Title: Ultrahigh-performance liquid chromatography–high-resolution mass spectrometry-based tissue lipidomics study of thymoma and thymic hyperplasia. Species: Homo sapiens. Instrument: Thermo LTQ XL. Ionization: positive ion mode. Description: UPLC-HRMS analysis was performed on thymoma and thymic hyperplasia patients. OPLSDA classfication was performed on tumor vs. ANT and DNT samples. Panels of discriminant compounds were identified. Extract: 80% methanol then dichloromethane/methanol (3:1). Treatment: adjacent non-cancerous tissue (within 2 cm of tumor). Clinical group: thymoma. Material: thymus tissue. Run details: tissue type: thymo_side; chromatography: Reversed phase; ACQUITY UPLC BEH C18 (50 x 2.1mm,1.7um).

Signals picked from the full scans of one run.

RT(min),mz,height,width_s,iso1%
10.08,294.982,6.9e3,103,-
10.08,982.788,5.6e3,26,52
10.10,196.812,5.7e3,18,-
10.10,788.636,4.4e3,20,43
10.12,836.613,7.6e3,17,46
10.13,712.232,1.3e4,13,58
10.13,815.622,3.6e3,23,-
10.15,749.585,1.4e4,19,-
10.15,689.194,3.6e3,14,-
10.17,157.133,4.2e3,14,-
10.21,745.619,2.0e4,16,-
10.21,684.225,3.2e3,12,-
10.21,747.561,3.1e3,13,-
10.21,198.693,2.8e3,16,-
10.21,744.577,2.8e3,10,-
10.21,684.183,2.8e3,7,-
10.23,748.583,3.9e4,17,-
10.23,196.807,6.5e3,17,-
10.23,792.562,5.2e3,25,30
10.23,906.256,3.4e3,93,-
10.24,766.533,3.3e3,19,-
10.24,750.588,3.3e3,18,-
10.24,938.763,2.8e3,40,63
10.30,790.558,7.0e4,29,34
10.32,457.434,3.2e3,41,-
10.34,115.122,4.2e4,287,-
10.36,696.575,3.5e3,38,34
10.41,113.107,5.0e4,207,-
10.43,112.050,3.3e3,28,-
10.43,551.629,2.9e3,46,-
10.45,794.774,3.2e3,6,-
10.45,1076.757,3.0e3,145,-
10.47,796.604,2.8e3,12,-
10.49,550.626,6.0e3,42,-
10.49,802.629,3.5e3,13,-
10.51,116.106,1.3e4,314,-
10.54,662.569,1.2e4,17,43
10.54,586.538,3.7e3,16,40
10.56,634.538,8.8e3,16,41
10.64,784.582,1.0e4,17,-
10.64,628.549,3.7e3,20,-
10.67,796.618,1.3e4,18,47
10.67,100.075,5.8e3,19,-
10.67,316.963,3.2e3,9,-
10.69,660.554,2.6e4,14,43
10.69,612.554,2.4e4,17,-
10.69,584.523,1.5e4,14,27
10.69,734.567,8.2e3,20,42
10.69,785.586,5.6e3,13,-
10.69,246.242,3.9e3,15,-
10.69,429.285,2.8e3,9,-
10.73,688.585,2.8e4,15,36
10.75,613.557,7.3e3,17,34
10.77,686.569,9.1e3,14,45
10.77,714.600,8.9e3,15,45
10.77,196.811,6.5e3,15,-
10.77,125.986,4.4e3,42,-
10.77,804.632,3.1e3,57,-
10.78,198.695,3.5e3,24,-
10.80,125.070,5.9e3,75,-
10.80,794.566,4.3e3,15,62
10.80,524.538,3.9e3,18,40
10.80,144.138,2.8e3,12,-
10.86,111.055,4.3e3,18,-
10.89,723.594,4.1e3,45,-
10.89,818.647,2.8e3,40,-
10.91,770.567,1.9e4,18,39
10.91,800.613,5.7e3,18,-
10.95,196.809,6.3e3,11,-
10.99,838.629,9.7e3,20,60
10.99,694.559,3.6e3,22,-
10.99,980.275,3.0e3,34,57
11.02,622.612,6.4e4,12,34
11.02,550.554,3.3e4,12,29
11.02,595.612,7.8e3,17,42
11.02,732.551,4.1e3,18,-
11.02,801.617,2.8e3,20,-
11.04,111.091,3.7e4,139,-
11.04,103.122,2.5e4,313,-
11.04,123.091,5.1e3,68,-
11.04,356.939,3.7e3,72,-
11.08,749.609,6.3e3,26,-
11.08,360.361,3.4e3,19,-
11.08,284.206,2.9e3,142,-
11.10,937.750,8.3e3,49,37
11.12,964.779,3.5e4,34,55
11.12,196.805,5.6e3,6,-
11.12,986.763,2.8e3,29,-
11.17,963.765,7.1e3,56,-
11.17,948.783,5.1e3,31,60
11.17,720.575,3.0e3,31,-
11.19,936.747,1.5e4,44,-
11.19,478.290,3.3e3,17,-
11.19,920.752,2.9e3,57,-
11.21,772.619,3.0e4,21,-
11.21,990.794,1.9e4,39,62
11.21,151.061,4.8e3,31,-
11.23,760.583,2.0e4,17,38
11.23,610.556,3.2e3,19,-
11.23,797.454,3.1e3,13,-
